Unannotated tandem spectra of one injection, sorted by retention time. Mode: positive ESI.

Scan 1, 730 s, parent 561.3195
87.046  66
191.913  83
207.131  123
266.046  69
282.243  79
282.278  106
310.307  113
310.339  81
344.801  69
345.771  79
376.879  76
394.238  69
427.186  83
515.330  152
559.381  999
559.452  69
559.516  576
559.672  74

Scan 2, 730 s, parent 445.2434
132.997  78
181.048  60
205.000  55
216.925  70
226.925  51
237.028  51
241.031  53
251.059  51
262.922  76
284.819  49
286.831  51
354.732  49
388.908  49
399.231  113
404.197  64
443.295  134
443.338  191
445.243  999

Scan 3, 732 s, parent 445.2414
80.952  109
109.966  53
135.004  64
138.052  75
181.088  53
184.066  47
191.906  53
199.015  62
241.063  64
279.098  68
282.747  79
354.212  51
399.205  70
402.057  62
407.291  81
443.295  186
443.328  222
445.243  999

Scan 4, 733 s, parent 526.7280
82.942  133
138.908  117
184.075  129
190.904  999
191.907  178
208.907  129
244.981  113
256.909  105
268.312  109
291.871  97
310.306  97
358.812  182
482.932  105
484.854  146
506.528  138
524.023  117
524.325  101
524.821  307

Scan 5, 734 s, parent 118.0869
94.939  56
118.086  999

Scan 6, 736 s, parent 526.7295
80.947  304
83.088  134
90.978  111
178.816  118
190.902  999
191.901  111
208.916  209
235.161  130
244.849  111
290.133  103
292.824  111
315.867  111
337.058  130
358.820  146
523.382  107
524.322  419
524.558  134
524.823  403

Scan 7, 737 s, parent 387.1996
80.949  199
178.023  42
184.892  28
206.892  39
216.920  48
217.159  54
218.074  34
218.852  45
218.918  40
317.010  45
338.342  36
339.350  27
342.183  60
346.017  43
361.819  30
385.260  458
385.294  94
387.200  999

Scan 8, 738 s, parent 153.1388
152.082  90
152.120  172
152.937  52
153.109  190
153.139  999

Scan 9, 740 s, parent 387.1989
80.948  41
117.088  45
161.965  37
175.953  37
198.088  69
208.924  45
219.077  43
226.911  75
283.153  53
284.158  41
340.781  63
341.203  39
342.205  55
361.804  43
385.219  83
385.258  303
385.296  140
387.199  999

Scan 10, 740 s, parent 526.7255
80.946  97
143.160  146
160.037  101
175.004  146
188.907  202
190.904  999
191.903  239
208.916  158
240.958  97
251.092  97
288.984  101
312.178  162
357.748  101
381.993  101
388.694  105
462.151  105
524.335  550
524.821  348

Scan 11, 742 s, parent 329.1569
80.946  101
90.977  227
115.964  119
159.094  83
162.906  87
184.889  173
205.064  115
255.916  90
263.893  177
266.919  105
282.825  151
283.162  101
283.932  115
286.901  97
288.038  101
327.214  83
327.252  83
329.156  999

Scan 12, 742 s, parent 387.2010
80.950  170
82.945  71
83.023  111
179.976  52
229.028  49
239.118  52
258.952  68
262.961  49
306.826  92
317.014  55
318.805  59
339.345  71
341.190  367
342.199  62
349.282  59
371.237  65
385.257  462
387.199  999

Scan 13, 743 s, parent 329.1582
80.950  112
90.975  212
117.963  104
119.960  112
158.968  104
164.145  112
177.060  162
190.906  187
222.877  108
230.888  117
235.897  275
248.865  117
263.892  537
280.851  121
289.982  108
326.993  129
327.386  142
329.161  999

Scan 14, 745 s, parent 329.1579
90.976  97
141.082  84
162.009  87
180.898  118
190.904  84
232.885  90
235.895  188
261.886  94
262.873  122
263.895  247
265.896  150
286.289  108
287.205  90
288.121  111
290.965  87
317.011  87
327.231  111
329.157  999

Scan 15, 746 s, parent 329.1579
137.060  86
158.977  86
159.999  100
162.909  137
194.868  100
235.865  96
243.028  106
253.909  79
260.893  82
263.890  477
279.910  79
283.148  103
283.912  86
284.818  79
286.911  165
302.824  93
327.213  79
329.157  999

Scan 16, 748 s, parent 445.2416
82.946  62
115.964  67
140.070  62
162.901  67
162.977  67
175.045  84
217.051  84
242.848  154
278.161  67
302.930  64
341.193  59
354.168  72
371.181  64
400.241  183
440.750  72
443.307  89
443.339  312
445.240  999

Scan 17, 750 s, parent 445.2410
148.986  52
162.997  54
165.047  59
217.076  46
242.856  65
255.032  48
280.982  61
295.834  44
306.891  46
342.768  67
359.131  46
399.225  69
400.234  75
400.731  46
427.378  48
443.295  139
443.339  127
445.241  999

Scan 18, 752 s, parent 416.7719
80.947  999
90.983  88
98.920  113
133.972  132
178.877  108
190.886  166
208.914  103
211.111  113
241.076  122
244.834  118
248.924  103
267.099  103
268.022  113
338.828  137
360.847  88
370.217  127
376.154  108
415.223  171

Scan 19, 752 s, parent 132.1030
74.933  210
86.096  689
98.008  280
100.015  380
106.016  340
109.021  210
111.001  320
111.020  999
112.016  320
113.018  260
115.963  250
120.025  230
121.968  659
132.107  689

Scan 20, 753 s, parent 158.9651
90.977  999
117.962  51

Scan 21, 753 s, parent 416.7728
80.948  999
82.944  318
158.969  132
184.887  121
188.910  182
190.905  276
208.906  106
210.890  91
217.084  98
222.996  98
248.857  102
261.075  79
328.822  98
330.933  91
332.845  114
333.129  95
375.004  91
415.228  193

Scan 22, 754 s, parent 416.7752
80.949  999
82.945  63
90.978  63
184.895  111
186.904  66
190.900  205
216.932  105
232.105  60
265.145  90
349.115  99
390.110  63
397.267  75
400.242  72
414.300  60
414.345  78
414.973  93
415.130  63
415.238  271

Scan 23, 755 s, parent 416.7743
80.949  999
82.951  108
135.005  61
151.951  97
184.886  144
190.902  90
201.128  97
226.950  87
242.859  61
256.827  101
301.006  87
310.825  94
334.914  72
350.821  90
370.788  97
391.230  90
398.344  65
415.237  281

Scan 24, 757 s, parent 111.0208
88.004  133
91.009  73
97.011  999
98.003  150
100.014  158
105.994  107
106.014  714
107.015  164
109.019  240
111.023  71

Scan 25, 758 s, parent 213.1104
83.086  92
111.035  44
121.065  60
130.096  88
170.157  96
199.071  111
213.108  999

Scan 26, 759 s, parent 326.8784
80.936  242
90.976  717
158.965  494
171.021  242
213.113  282
232.917  323
233.898  565
235.912  252
251.781  394
251.916  323
261.817  303
261.899  999
262.899  353
284.758  242
284.918  737
286.900  252
308.267  333
325.197  252

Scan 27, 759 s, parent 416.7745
80.949  999
82.946  237
90.979  131
133.936  86
190.900  262
191.974  94
229.136  111
248.829  143
248.858  147
252.977  86
300.814  90
328.828  90
336.981  86
369.231  90
386.801  90
391.982  102
403.995  86
415.227  131

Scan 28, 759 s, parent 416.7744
80.948  999
90.975  66
123.940  63
164.921  82
190.900  162
191.901  165
220.098  82
226.933  86
248.863  56
248.982  82
249.050  73
250.102  59
250.836  96
256.810  89
288.007  102
288.896  59
330.746  63
415.232  237

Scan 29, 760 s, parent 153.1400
152.093  77
152.128  67
152.945  54
153.072  142
153.108  206
153.138  999

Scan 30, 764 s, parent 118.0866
85.042  53
118.086  999

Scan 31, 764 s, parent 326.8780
80.947  448
90.978  233
158.962  654
167.134  224
191.011  205
199.888  327
228.895  299
233.899  336
243.882  514
247.008  252
258.883  233
261.898  999
264.890  271
279.905  719
281.897  299
283.147  373
317.763  336
325.134  233

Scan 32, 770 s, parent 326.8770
80.949  481
90.978  768
115.964  204
148.977  296
158.967  684
185.109  278
223.089  240
228.892  278
251.916  324
261.896  999
262.896  204
263.886  222
279.878  314
279.907  638
281.903  268
283.151  268
317.854  231
326.880  250

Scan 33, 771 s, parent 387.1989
82.941  64
101.076  42
193.055  42
213.105  72
216.921  112
218.925  52
237.146  48
248.988  40
284.881  76
309.010  44
320.786  52
328.917  44
329.042  60
341.181  66
342.762  90
385.259  402
385.299  42
387.200  999

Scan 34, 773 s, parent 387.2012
80.949  268
101.070  57
128.048  75
175.957  53
198.084  50
216.921  110
218.920  103
260.954  50
261.874  57
271.092  50
275.038  50
301.075  57
321.031  55
341.192  187
342.188  64
385.257  471
385.298  64
387.200  999

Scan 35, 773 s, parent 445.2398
82.944  69
90.976  36
104.098  47
158.962  80
162.998  59
184.887  42
210.888  52
216.923  36
238.835  44
305.853  38
306.900  36
308.957  44
338.913  46
340.743  42
399.235  137
443.297  65
443.336  129
445.240  999

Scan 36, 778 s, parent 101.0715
98.010  141
101.072  999

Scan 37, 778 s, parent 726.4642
685.437  999
686.442  421
687.446  100

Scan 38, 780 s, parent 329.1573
80.949  63
90.977  260
135.004  55
149.097  55
154.135  72
158.962  61
159.969  88
161.020  52
162.908  91
163.085  83
220.856  52
262.905  75
272.105  94
279.914  55
281.912  174
282.887  75
283.154  61
329.160  999

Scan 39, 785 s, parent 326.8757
90.977  999
111.117  113
158.969  188
175.007  113
191.138  130
202.875  100
228.896  188
238.878  100
240.869  159
261.897  184
262.893  105
263.889  167
269.918  130
279.907  272
286.997  105
310.240  155
325.175  105
325.275  105

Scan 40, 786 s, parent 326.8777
80.950  597
88.046  260
90.978  753
116.967  143
135.002  246
158.963  999
176.976  221
216.919  175
234.897  234
236.893  182
238.829  162
243.888  260
260.982  169
261.894  331
263.892  246
279.909  214
282.905  156
283.172  272

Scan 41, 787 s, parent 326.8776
90.978  999
158.962  483
162.905  150
189.124  157
197.082  124
200.859  144
206.900  163
222.870  229
228.895  124
233.906  222
235.893  163
243.883  242
258.887  131
261.890  712
279.910  333
280.896  131
284.908  281
325.275  157

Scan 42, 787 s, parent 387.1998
80.944  89
82.946  89
90.972  112
190.972  54
198.976  83
216.928  131
218.921  75
229.046  60
252.232  56
295.194  77
324.982  54
325.769  56
339.350  70
340.833  50
341.195  191
368.272  52
385.255  444
387.201  999

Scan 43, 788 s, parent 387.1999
80.948  136
82.945  83
90.977  69
96.920  66
115.962  81
140.910  41
152.068  44
156.950  42
184.973  42
191.065  46
253.101  51
268.987  50
341.199  112
345.054  42
385.171  42
385.258  354
385.297  117
387.202  999

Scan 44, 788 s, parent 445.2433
80.948  230
82.947  35
90.977  86
98.918  37
132.987  38
206.894  94
216.924  130
306.931  46
316.998  37
329.257  43
362.188  46
384.026  38
399.235  84
421.766  40
443.305  71
443.335  83
443.457  47
445.240  999

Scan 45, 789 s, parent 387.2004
107.959  54
132.983  48
134.995  58
140.977  50
212.995  54
216.924  149
218.901  48
218.920  48
222.873  76
233.899  54
243.117  48
301.114  78
303.020  52
314.782  48
341.180  91
370.243  61
385.257  523
387.200  999

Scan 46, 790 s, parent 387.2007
82.947  65
90.976  55
137.973  28
175.964  28
184.894  47
190.995  28
194.925  29
218.922  43
283.148  43
313.864  33
316.978  49
327.286  47
341.195  68
344.262  28
385.221  51
385.256  221
385.291  118
387.200  999

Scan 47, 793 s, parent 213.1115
85.098  70
130.086  107
131.111  31
153.169  76
170.192  126
211.040  67
213.109  999

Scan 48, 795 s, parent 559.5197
87.028  20
87.044  18
216.920  28
218.912  18
220.956  19
242.842  19
243.115  19
264.857  19
322.988  22
330.931  25
399.099  22
471.335  19
515.330  23
515.385  20
516.301  43
556.367  29
557.450  23
559.519  999

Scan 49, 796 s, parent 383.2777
80.948  131
82.937  99
118.918  85
121.955  92
158.016  106
160.025  67
177.018  71
184.980  113
190.902  74
208.915  85
216.924  170
253.143  92
265.110  64
286.846  96
337.243  64
345.424  74
381.258  74
383.276  999

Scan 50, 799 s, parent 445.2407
80.950  90
90.978  80
170.963  63
195.117  42
206.896  98
218.921  40
247.144  61
248.088  46
274.877  42
276.874  48
341.196  65
374.979  50
399.235  168
407.044  42
425.070  48
443.291  96
443.327  161
445.244  999

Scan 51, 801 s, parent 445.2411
80.941  56
82.946  63
90.976  61
107.971  61
135.005  52
140.071  56
158.962  52
206.896  117
216.929  178
217.047  54
252.894  54
277.055  59
341.194  166
342.189  92
374.886  54
443.299  151
443.334  124
445.242  999

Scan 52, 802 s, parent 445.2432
80.948  151
146.909  47
158.962  97
206.894  42
216.924  161
218.913  57
250.900  59
270.983  60
274.884  67
289.184  59
304.016  45
399.232  135
442.288  44
442.985  50
443.224  44
443.295  161
443.340  151
445.240  999

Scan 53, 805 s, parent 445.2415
80.948  68
82.945  44
158.964  201
190.943  45
208.894  65
216.922  96
217.055  45
238.905  44
242.847  51
299.171  58
322.965  45
399.235  145
406.842  51
443.007  58
443.240  58
443.269  124
443.332  182
445.239  999

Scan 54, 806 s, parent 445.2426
80.948  44
90.977  46
132.989  77
133.090  46
184.873  56
204.982  54
206.880  64
206.904  104
215.030  81
216.916  110
278.973  48
284.902  48
305.029  48
306.890  44
399.236  83
403.261  85
443.333  112
445.238  999

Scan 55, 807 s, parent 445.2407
90.977  124
107.968  54
151.148  64
172.975  52
206.901  64
216.905  63
216.924  77
226.951  43
256.960  45
299.161  47
341.201  82
399.216  50
404.964  64
437.972  48
443.150  45
443.284  97
443.339  91
445.242  999

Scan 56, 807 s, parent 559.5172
80.949  35
118.969  29
122.115  36
160.967  28
202.859  30
218.928  28
222.973  31
233.014  30
237.941  38
271.139  37
326.805  33
421.231  35
440.881  36
443.011  36
457.277  48
515.310  58
516.333  34
559.520  999

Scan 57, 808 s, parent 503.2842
80.948  58
161.016  57
175.033  51
180.111  50
216.921  156
227.083  53
252.890  60
256.260  64
264.862  50
353.226  48
358.954  48
361.155  62
371.023  53
385.278  48
443.221  55
457.288  103
501.323  53
503.283  999

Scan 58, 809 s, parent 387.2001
80.947  105
82.945  61
145.900  53
157.086  49
158.965  49
206.896  59
213.091  65
218.884  53
218.918  120
258.814  55
270.962  69
283.155  51
309.665  75
341.190  118
385.173  71
385.257  752
385.300  233
387.197  999

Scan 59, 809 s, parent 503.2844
90.978  68
138.909  78
184.890  64
208.893  78
272.975  56
295.193  50
298.275  49
312.895  56
336.980  87
364.832  57
368.877  52
374.922  59
377.197  56
388.850  99
411.281  73
457.276  50
501.337  118
503.285  999

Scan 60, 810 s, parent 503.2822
138.907  40
141.977  34
158.963  48
216.919  52
218.924  33
231.097  35
276.952  47
282.105  42
341.195  45
342.862  34
388.859  33
399.233  67
457.282  144
487.026  40
500.587  33
501.339  48
501.395  33
503.284  999

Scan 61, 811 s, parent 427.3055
90.978  161
158.966  32
169.102  29
190.907  38
190.965  34
218.917  29
226.952  78
230.989  32
242.294  27
242.853  37
256.900  47
257.083  30
361.965  38
371.179  30
409.376  29
425.300  47
425.363  50
427.305  999

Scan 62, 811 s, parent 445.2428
80.950  92
90.973  76
106.950  95
107.966  174
153.063  66
196.850  63
210.108  74
216.923  206
280.939  66
283.818  63
309.121  69
387.129  66
399.235  229
442.310  66
443.178  66
443.277  76
443.319  192
445.243  999

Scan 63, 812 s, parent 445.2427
80.948  144
82.944  52
90.979  77
107.968  74
135.007  35
163.001  39
190.905  43
208.892  53
216.921  102
226.953  52
274.879  34
283.068  60
399.222  44
430.800  35
442.258  45
442.991  38
443.319  37
445.242  999

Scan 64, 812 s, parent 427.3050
80.949  58
90.977  159
101.071  56
140.972  68
149.127  56
158.965  116
197.986  56
198.994  97
230.978  66
234.879  54
252.882  60
258.886  126
259.899  62
280.789  60
310.920  54
367.182  54
425.297  124
427.305  999

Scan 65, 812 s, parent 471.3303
114.090  48
135.972  46
138.981  46
162.909  103
184.888  48
190.906  95
208.926  72
221.093  48
297.975  52
342.873  56
372.810  58
402.811  56
412.193  64
419.502  48
425.819  52
429.332  58
433.070  50
471.329  999

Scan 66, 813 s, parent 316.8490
80.948  999
82.946  267
90.978  185
132.989  99
140.896  108
148.939  99
148.986  131
150.934  203
180.944  99
184.885  172
190.893  99
200.862  86
212.241  90
235.852  108
236.997  118
251.000  104
275.113  104
276.883  131

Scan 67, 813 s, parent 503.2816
135.006  86
138.910  61
172.975  63
184.886  74
203.066  81
216.917  59
226.949  75
270.940  50
315.019  52
415.235  56
438.819  57
455.199  68
455.862  59
457.290  63
500.997  48
501.311  106
501.346  113
503.284  999

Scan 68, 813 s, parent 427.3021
90.982  76
135.007  97
172.977  68
184.890  130
190.904  149
196.866  54
198.859  73
206.201  54
208.890  57
239.136  70
247.160  60
258.880  89
258.957  70
308.896  62
310.744  49
380.815  57
425.288  116
427.303  999

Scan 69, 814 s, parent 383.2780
80.951  100
82.944  104
90.978  104
147.005  100
183.063  96
205.019  81
216.923  385
217.904  81
219.060  81
224.126  96
229.058  96
237.107  111
258.827  92
276.041  107
341.195  137
357.988  81
381.732  92
383.279  999

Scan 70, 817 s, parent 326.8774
80.944  177
90.977  999
135.002  263
158.965  730
198.831  140
213.878  134
230.889  145
233.901  290
235.893  124
259.079  140
261.901  166
279.186  140
281.904  242
282.287  134
283.890  129
284.995  140
286.984  140
325.281  172

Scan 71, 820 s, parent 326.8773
80.949  87
87.978  80
90.976  641
116.968  67
158.967  999
159.963  70
188.902  74
190.901  134
199.021  100
216.929  100
230.893  67
261.895  217
265.288  90
279.903  107
284.904  80
286.994  87
302.923  117
325.260  140

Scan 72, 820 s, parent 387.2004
80.949  84
82.944  27
90.979  31
91.056  43
198.999  30
216.926  276
218.914  26
252.880  36
263.884  33
268.960  29
283.154  30
284.819  34
287.150  33
341.195  99
383.279  33
385.256  279
385.331  46
387.196  999

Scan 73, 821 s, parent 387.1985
80.951  112
117.978  38
135.001  76
158.952  45
168.065  43
216.925  162
218.916  129
220.839  41
222.076  43
268.818  46
302.832  40
302.975  72
341.200  50
342.201  52
385.027  65
385.168  69
385.264  394
387.199  999

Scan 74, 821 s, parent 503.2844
80.953  89
167.145  64
175.953  61
184.948  84
197.070  95
206.886  70
216.924  95
224.881  64
269.128  75
333.895  64
334.931  59
394.956  75
395.257  84
399.233  79
402.090  61
436.776  70
501.319  232
503.285  999

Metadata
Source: Mus musculus
MS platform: Bruker impact HD (Q-TOF)
Preparation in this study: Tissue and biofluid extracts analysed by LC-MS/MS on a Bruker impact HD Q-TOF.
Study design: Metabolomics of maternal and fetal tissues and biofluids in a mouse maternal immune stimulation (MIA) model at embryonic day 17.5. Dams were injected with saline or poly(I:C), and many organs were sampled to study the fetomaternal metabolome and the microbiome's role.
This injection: treatment: saline (vehicle control); material: serum; time: embryonic day 17.5
Dataset: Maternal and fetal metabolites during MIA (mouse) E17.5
